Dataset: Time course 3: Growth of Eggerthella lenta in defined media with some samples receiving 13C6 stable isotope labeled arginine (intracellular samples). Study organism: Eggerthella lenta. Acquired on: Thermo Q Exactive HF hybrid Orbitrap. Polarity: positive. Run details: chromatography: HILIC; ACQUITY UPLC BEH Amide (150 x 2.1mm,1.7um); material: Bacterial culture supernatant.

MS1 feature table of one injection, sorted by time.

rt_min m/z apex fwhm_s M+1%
1.14 138.996 5.9e6 24 4
1.15 328.916 6.3e6 13 -
1.15 194.154 3.1e6 348 13
1.15 100.076 3.0e6 12 -
1.15 103.956 4.2e6 6 -
1.20 199.975 1.3e6 8 -
1.23 141.959 6.1e7 5 -
1.23 144.982 3.4e7 5 -
1.23 273.032 1.7e7 2 12
1.23 113.964 6.0e6 10 -
1.23 232.006 5.1e6 2 9
1.23 377.936 4.8e6 2 18
1.23 98.512 4.2e6 4 -
1.23 418.963 2.4e6 2 16
1.23 467.983 1.9e6 2 -
1.23 110.020 1.8e6 5 -
1.23 271.037 1.0e6 2 -
1.24 184.986 5.9e6 93 -
1.24 186.981 2.5e6 70 -
1.24 139.988 2.3e6 65 5
1.24 250.016 1.6e6 2 -
1.24 193.170 1.1e6 25 -
1.25 361.908 3.3e6 2 12
1.25 75.100 1.9e6 1 -
1.25 320.881 1.0e6 2 -
1.26 215.978 7.0e6 2 -
1.26 257.004 3.7e6 2 -
1.26 233.988 9.8e5 2 -
1.27 312.043 7.4e6 2 15
1.27 271.017 1.3e6 2 -
1.27 416.947 1.2e6 2 -
1.29 144.982 2.6e7 7 -
1.29 146.980 1.2e7 7 -
1.29 169.170 1.0e6 21 -
1.32 118.065 6.0e6 10 -
1.34 244.191 7.2e6 2 14
1.34 226.180 4.4e6 2 12
1.34 100.076 2.7e6 8 -
1.34 143.959 1.6e6 80 -
1.34 289.249 9.7e5 2 -
1.38 230.175 1.6e6 2 -
1.38 212.165 1.2e6 2 13
1.39 144.982 2.3e7 7 -
1.39 146.980 1.0e7 7 -
1.39 75.100 1.9e6 8 -
1.39 72.081 1.8e6 4 -
1.39 98.512 1.7e6 11 -
1.42 103.956 2.4e6 29 -
1.44 141.959 4.0e7 2 -
1.48 75.100 1.6e6 3 -
1.53 86.060 1.2e6 6 4
1.55 100.076 2.9e6 10 -
1.56 72.081 1.5e6 32 -
1.57 158.027 7.5e6 13 -
1.61 170.118 1.3e6 3 9
1.62 97.969 8.9e6 15 -
1.62 100.076 2.8e6 5 -
1.65 195.123 8.6e5 5 11
1.66 158.027 6.9e6 21 -
1.66 206.995 2.2e6 4 5
1.71 75.100 1.4e6 5 -
1.71 98.512 1.3e6 38 -
1.77 141.959 3.8e7 8 -
1.77 97.969 8.8e6 26 -
1.77 118.065 4.7e6 63 -
1.78 100.076 2.8e6 6 -
1.78 75.100 1.4e6 11 -
1.85 70.065 3.3e6 6 5
1.85 100.076 2.6e6 9 -
1.85 88.076 1.4e6 28 7
1.94 144.982 1.5e7 13 -
1.94 146.980 6.8e6 6 -
1.97 100.076 2.7e6 13 -
1.99 103.956 1.5e6 8 -
2.02 158.027 5.7e6 3 -
2.10 103.956 1.4e6 24 -
2.15 141.959 3.0e7 9 -
2.15 144.982 1.4e7 5 -
2.15 70.065 1.4e6 6 -
2.15 75.100 1.3e6 13 -
2.16 113.071 1.0e6 5 6
2.18 97.969 6.6e6 3 -
2.23 214.080 8.7e5 19 -
2.24 144.982 1.3e7 15 -
2.24 97.969 6.4e6 9 -
2.24 146.981 5.9e6 15 -
2.24 88.076 2.0e6 15 -
2.25 167.155 4.7e6 3 10
2.25 210.197 3.7e6 3 12
2.25 139.123 3.4e6 3 8
2.25 87.092 8.9e5 8 -
2.26 75.100 9.3e5 3 -
2.33 75.100 1.0e6 4 -
2.35 353.911 1.5e6 5 10
2.35 288.290 1.0e6 4 17
2.41 158.027 6.1e6 17 -
2.41 97.969 6.0e6 6 -
2.41 100.076 2.7e6 6 -
2.42 141.959 2.8e7 3 -
2.42 75.100 1.0e6 6 -
2.42 87.092 8.5e5 9 -
2.47 304.285 1.5e6 7 22
2.47 103.956 1.1e6 6 -
2.47 130.159 9.4e5 4 8
2.48 141.959 2.7e7 11 -
2.48 144.982 1.1e7 2 -
2.48 146.981 5.1e6 2 -
2.54 100.076 2.6e6 19 -
2.54 88.076 1.2e6 4 -
2.55 87.092 8.4e5 10 -
2.56 72.081 9.0e5 11 -
2.65 288.290 9.4e5 5 22
2.66 141.959 2.2e7 5 -
2.68 72.081 9.5e5 5 -
2.72 141.959 2.5e7 7 -
2.72 158.027 6.0e6 18 -
2.72 97.969 5.6e6 15 -
2.72 75.100 8.6e5 6 -
2.72 87.092 8.4e5 6 -
2.86 141.959 2.5e7 6 -
2.86 144.982 1.0e7 4 -
2.86 97.969 5.6e6 6 -
2.86 146.981 4.6e6 8 -
2.86 118.065 4.1e6 23 1
2.86 113.964 2.9e6 23 -
2.86 100.076 2.7e6 4 -
2.86 88.076 1.3e6 22 -
2.86 87.092 8.5e5 7 -
2.90 72.081 8.4e5 15 -
2.92 103.956 1.1e6 13 -
2.93 141.959 2.4e7 2 -
2.97 144.982 9.8e6 6 -
2.98 97.969 5.2e6 5 -
2.99 158.027 6.1e6 9 -
3.03 97.969 5.2e6 17 -
3.04 144.982 9.5e6 3 -
3.04 146.981 4.2e6 3 -
3.10 158.027 5.4e6 4 -
3.10 141.959 2.3e7 3 -
3.10 144.982 9.2e6 3 -
3.10 146.980 4.2e6 12 -
3.10 87.092 9.1e5 7 -
3.11 113.964 2.8e6 10 -
3.16 158.027 5.7e6 3 -
3.24 141.959 2.4e7 4 -
3.24 158.027 6.3e6 5 -
3.25 144.982 8.9e6 9 -
3.25 100.076 2.8e6 23 -
3.25 88.076 1.1e6 11 -
3.25 87.092 8.8e5 7 -
3.31 141.959 2.4e7 3 -
3.31 144.982 8.7e6 4 -
3.31 103.956 1.0e6 21 -
3.32 158.027 6.0e6 10 -
3.32 113.964 2.6e6 14 -
3.36 141.959 2.3e7 5 -
3.36 144.982 8.5e6 6 -
3.36 170.081 1.5e6 26 8
3.36 118.086 1.0e6 23 -
3.37 97.969 5.2e6 10 -
3.46 141.959 2.2e7 3 -
3.46 144.982 8.5e6 3 -
3.46 87.092 9.1e5 15 -
3.52 141.959 2.3e7 2 -
3.53 144.982 8.3e6 12 -
3.53 118.065 3.8e6 5 1
3.53 100.076 2.8e6 31 -
3.54 98.512 8.5e5 10 -
3.57 141.959 2.2e7 6 -
3.57 158.027 5.7e6 12 -
3.57 113.964 2.6e6 12 -
3.67 141.959 2.1e7 4 -
3.67 158.027 6.0e6 11 -
3.67 118.086 9.9e5 11 -
3.83 158.027 5.3e6 2 -
3.86 141.959 2.0e7 15 -
3.86 144.982 7.2e6 15 -
3.91 158.027 5.6e6 5 -
3.93 87.092 8.5e5 7 -
3.97 141.959 2.0e7 3 -
3.97 144.982 6.8e6 3 -
3.97 113.964 2.4e6 11 -
4.02 141.959 2.2e7 6 -
4.02 144.982 6.7e6 10 -
4.02 97.969 4.6e6 7 -
4.02 100.076 2.7e6 6 -
4.02 158.118 1.8e6 254 -
4.07 113.964 2.5e6 4 -
4.10 118.086 9.6e5 18 -
4.14 158.027 6.0e6 16 -
4.22 86.060 2.1e6 6 4
4.22 147.077 1.5e6 6 -
4.23 141.959 2.4e7 6 -
4.23 158.027 5.9e6 3 -
4.24 100.076 2.7e6 17 -
4.29 144.982 6.1e6 10 -
4.30 141.959 2.7e7 5 -
4.36 144.982 6.6e6 5 -
4.36 113.964 3.1e6 18 -
4.36 87.092 1.1e6 19 -
